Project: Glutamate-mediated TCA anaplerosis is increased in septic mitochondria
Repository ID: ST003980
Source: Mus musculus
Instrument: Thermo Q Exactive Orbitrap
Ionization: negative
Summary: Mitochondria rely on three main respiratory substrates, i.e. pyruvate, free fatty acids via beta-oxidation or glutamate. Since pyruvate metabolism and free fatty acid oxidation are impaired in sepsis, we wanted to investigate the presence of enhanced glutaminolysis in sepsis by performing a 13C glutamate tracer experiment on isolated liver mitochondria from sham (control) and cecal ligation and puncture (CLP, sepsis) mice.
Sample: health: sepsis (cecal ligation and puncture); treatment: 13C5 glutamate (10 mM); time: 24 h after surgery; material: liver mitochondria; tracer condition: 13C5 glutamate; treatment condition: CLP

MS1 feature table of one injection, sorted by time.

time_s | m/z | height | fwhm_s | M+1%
65 | 154.063 | 2.5e6 | 12 | -
65 | 308.163 | 6.6e5 | 12 | 16
65 | 253.132 | 5.7e5 | 29 | 12
65 | 170.058 | 5.0e5 | 9 | 7
65 | 255.111 | 3.4e5 | 11 | -
65 | 276.121 | 3.1e5 | 12 | -
65 | 304.146 | 2.4e5 | 14 | -
65 | 290.137 | 2.3e5 | 12 | 16
67 | 336.169 | 4.1e5 | 12 | -
68 | 286.190 | 1.4e6 | 18 | 13
68 | 202.988 | 7.1e5 | 12 | 6
68 | 299.007 | 3.1e5 | 11 | -
72 | 189.068 | 3.9e5 | 6 | 9
77 | 141.017 | 2.7e6 | 7 | -
77 | 139.000 | 2.1e5 | 19 | -
77 | 274.142 | 2.0e6 | 6 | 13
78 | 258.147 | 2.4e5 | 5 | -
79 | 302.148 | 2.2e6 | 6 | 12
79 | 179.015 | 1.2e6 | 19 | 5
79 | 221.026 | 1.1e6 | 23 | -
79 | 226.121 | 4.4e5 | 4 | 8
80 | 260.126 | 1.1e6 | 7 | 9
80 | 242.116 | 4.4e5 | 4 | 10
80 | 292.168 | 3.0e5 | 16 | 16
80 | 240.971 | 2.7e5 | 9 | -
80 | 131.047 | 1.4e6 | 2 | -
81 | 74.025 | 7.3e5 | 5 | -
81 | 302.102 | 6.9e5 | 4 | 10
81 | 331.129 | 6.2e5 | 3 | 10
81 | 258.072 | 2.3e5 | 3 | -
81 | 398.121 | 2.1e5 | 4 | -
82 | 131.047 | 4.6e6 | 4 | 5
82 | 361.139 | 2.0e6 | 3 | 12
82 | 388.150 | 1.2e6 | 4 | 14
82 | 239.018 | 1.1e6 | 4 | 6
82 | 113.036 | 8.0e5 | 4 | -
82 | 573.222 | 3.3e5 | 3 | 22
82 | 78.959 | 3.2e5 | 4 | -
82 | 188.068 | 2.8e5 | 7 | -
82 | 334.127 | 2.5e5 | 5 | -
82 | 292.073 | 2.4e5 | 4 | -
82 | 496.121 | 2.1e5 | 2 | -
82 | 152.996 | 2.0e5 | 4 | -
83 | 175.073 | 4.8e6 | 5 | 7
83 | 104.036 | 4.3e6 | 4 | 3
83 | 402.166 | 2.1e6 | 3 | 15
83 | 127.052 | 1.5e6 | 4 | 6
83 | 118.051 | 1.3e6 | 2 | -
83 | 471.153 | 1.1e6 | 3 | 14
83 | 128.036 | 8.7e5 | 5 | 5
83 | 134.046 | 6.4e5 | 4 | -
83 | 184.073 | 3.0e5 | 4 | -
83 | 272.087 | 2.9e5 | 4 | -
83 | 236.078 | 2.4e5 | 4 | -
83 | 270.122 | 2.3e5 | 4 | -
83 | 418.161 | 2.0e5 | 3 | -
83 | 202.084 | 3.0e6 | 5 | 8
83 | 161.057 | 1.9e6 | 5 | 5
83 | 88.041 | 1.7e6 | 5 | 3
83 | 381.112 | 1.3e6 | 3 | 9
83 | 288.132 | 5.8e5 | 4 | 10
83 | 345.144 | 5.7e5 | 4 | 12
83 | 79.958 | 5.4e5 | 4 | -
83 | 291.144 | 4.0e5 | 3 | -
83 | 280.105 | 2.1e5 | 4 | -
83 | 113.072 | 2.1e5 | 4 | -
84 | 191.068 | 3.2e6 | 4 | 6
84 | 259.106 | 1.7e6 | 5 | 10
84 | 332.170 | 8.1e5 | 3 | 10
84 | 375.155 | 7.1e5 | 3 | 12
84 | 376.103 | 2.9e5 | 4 | -
84 | 412.148 | 2.4e5 | 4 | -
84 | 275.149 | 2.0e5 | 3 | -
84 | 232.095 | 4.7e6 | 4 | 9
84 | 186.101 | 1.5e6 | 4 | 6
84 | 218.079 | 1.2e6 | 4 | 8
84 | 305.159 | 9.6e5 | 3 | 12
84 | 131.083 | 5.3e5 | 4 | -
84 | 325.126 | 5.3e5 | 4 | 11
84 | 346.186 | 4.5e5 | 2 | -
84 | 246.122 | 4.0e5 | 4 | -
84 | 222.078 | 3.2e5 | 4 | -
84 | 185.094 | 2.3e5 | 4 | -
84 | 115.088 | 2.3e5 | 3 | -
84 | 101.072 | 2.3e5 | 5 | -
85 | 274.142 | 2.9e6 | 4 | 12
85 | 273.121 | 1.4e6 | 4 | 9
85 | 298.115 | 8.8e5 | 4 | 12
85 | 264.110 | 4.3e5 | 3 | -
85 | 376.197 | 2.4e5 | 2 | -
85 | 178.073 | 2.0e5 | 3 | -
86 | 205.084 | 4.5e6 | 3 | 7
86 | 246.110 | 2.6e6 | 2 | -
86 | 201.089 | 7.1e5 | 3 | -
86 | 339.142 | 7.0e5 | 3 | -
86 | 215.034 | 3.7e5 | 3 | -
86 | 119.035 | 2.7e5 | 5 | -
86 | 480.185 | 2.7e5 | 3 | -
86 | 426.163 | 6.2e5 | 2 | -
86 | 503.164 | 5.6e5 | 4 | -
86 | 563.185 | 5.3e5 | 4 | -
86 | 192.088 | 4.0e5 | 2 | -
86 | 396.164 | 3.3e5 | 2 | -
87 | 517.190 | 4.5e6 | 2 | -
87 | 466.125 | 2.7e6 | 2 | -
87 | 501.195 | 2.7e6 | 2 | -
87 | 547.201 | 2.3e6 | 2 | -
87 | 473.164 | 1.7e6 | 2 | -
87 | 430.158 | 1.4e6 | 2 | -
87 | 556.167 | 1.1e6 | 2 | -
87 | 577.711 | 2.1e5 | 2 | -
87 | 416.142 | 5.4e5 | 6 | -
87 | 430.129 | 2.2e5 | 7 | -
88 | 119.034 | 2.0e6 | 3 | -
88 | 431.142 | 9.0e5 | 11 | -
88 | 459.137 | 3.6e5 | 6 | -
88 | 441.126 | 3.4e5 | 7 | -
88 | 430.122 | 3.2e5 | 10 | -
89 | 342.118 | 1.6e6 | 3 | -
89 | 729.230 | 1.1e6 | 6 | 30
89 | 681.210 | 9.7e5 | 3 | -
89 | 456.173 | 7.9e5 | 4 | -
89 | 85.280 | 6.0e5 | 3 | -
89 | 445.121 | 5.4e5 | 6 | -
89 | 339.094 | 5.3e5 | 3 | -
89 | 114.042 | 4.5e5 | 2 | -
89 | 464.143 | 3.6e5 | 7 | -
89 | 399.116 | 3.3e5 | 4 | -
89 | 683.700 | 3.1e5 | 7 | -
89 | 149.045 | 2.6e5 | 6 | -
89 | 92.326 | 2.1e5 | 17 | -
89 | 417.126 | 4.4e6 | 7 | 15
89 | 76.139 | 3.2e6 | 4 | -
89 | 71.013 | 1.9e6 | 4 | -
89 | 684.198 | 1.9e6 | 5 | 24
89 | 429.127 | 1.2e6 | 7 | -
89 | 388.111 | 1.2e6 | 6 | -
89 | 113.930 | 1.1e6 | 4 | -
89 | 170.809 | 1.1e6 | 6 | -
89 | 82.586 | 9.2e5 | 4 | -
89 | 445.158 | 9.1e5 | 15 | 35
89 | 443.142 | 9.0e5 | 5 | -
89 | 76.251 | 5.0e5 | 4 | -
89 | 469.133 | 4.5e5 | 5 | -
89 | 101.021 | 4.1e5 | 4 | -
89 | 521.174 | 3.5e5 | 4 | -
89 | 721.199 | 3.4e5 | 17 | -
89 | 171.060 | 2.7e5 | 6 | -
89 | 128.587 | 2.1e5 | 5 | -
89 | 678.050 | 2.1e5 | 6 | -
90 | 71.013 | 2.0e6 | 3 | -
90 | 435.092 | 4.0e5 | 6 | -
90 | 119.034 | 2.0e6 | 4 | -
90 | 384.116 | 3.5e5 | 6 | -
90 | 432.145 | 2.9e5 | 5 | -
90 | 682.751 | 2.5e5 | 7 | -
90 | 342.953 | 2.5e5 | 6 | -
90 | 339.281 | 2.4e5 | 10 | -
90 | 503.163 | 2.1e5 | 5 | -
91 | 221.067 | 3.0e6 | 4 | -
91 | 179.056 | 2.6e6 | 5 | 7
91 | 89.024 | 1.3e6 | 2 | -
91 | 101.024 | 1.1e6 | 2 | -
91 | 85.279 | 1.1e6 | 17 | -
91 | 117.124 | 3.8e5 | 5 | -
91 | 100.285 | 2.8e5 | 13 | -
91 | 85.030 | 2.4e5 | 7 | -
91 | 89.024 | 2.9e6 | 3 | -
91 | 683.250 | 2.6e6 | 5 | 33
91 | 113.024 | 9.2e5 | 5 | -
91 | 71.013 | 8.4e5 | 3 | -
91 | 156.013 | 8.1e5 | 9 | -
91 | 89.023 | 8.0e5 | 2 | -
91 | 143.035 | 4.7e5 | 11 | -
91 | 501.220 | 3.8e5 | 7 | -
92 | 531.206 | 1.3e6 | 3 | -
92 | 517.190 | 1.1e6 | 8 | -
92 | 87.045 | 8.4e5 | 7 | -
92 | 341.090 | 6.6e5 | 5 | -
92 | 239.078 | 3.8e5 | 4 | -
92 | 341.080 | 2.9e5 | 7 | -
92 | 341.083 | 2.3e5 | 17 | -
92 | 79.957 | 1.1e6 | 7 | -
92 | 529.227 | 7.4e5 | 20 | -
92 | 113.930 | 5.9e5 | 11 | -
92 | 586.248 | 4.3e5 | 9 | 40
92 | 253.094 | 3.9e5 | 3 | -
92 | 137.548 | 3.5e5 | 14 | -
92 | 533.186 | 2.6e5 | 10 | -
92 | 157.124 | 2.5e5 | 9 | -
93 | 221.067 | 2.0e6 | 6 | -
93 | 208.070 | 1.2e6 | 9 | -
93 | 208.060 | 1.1e6 | 3 | -
93 | 99.147 | 1.0e6 | 3 | -
93 | 458.189 | 6.2e5 | 16 | -
93 | 210.072 | 3.4e5 | 23 | -
93 | 99.259 | 3.0e5 | 2 | -
93 | 112.052 | 2.5e5 | 10 | -
93 | 230.115 | 2.2e5 | 6 | -
94 | 404.106 | 2.1e6 | 25 | -
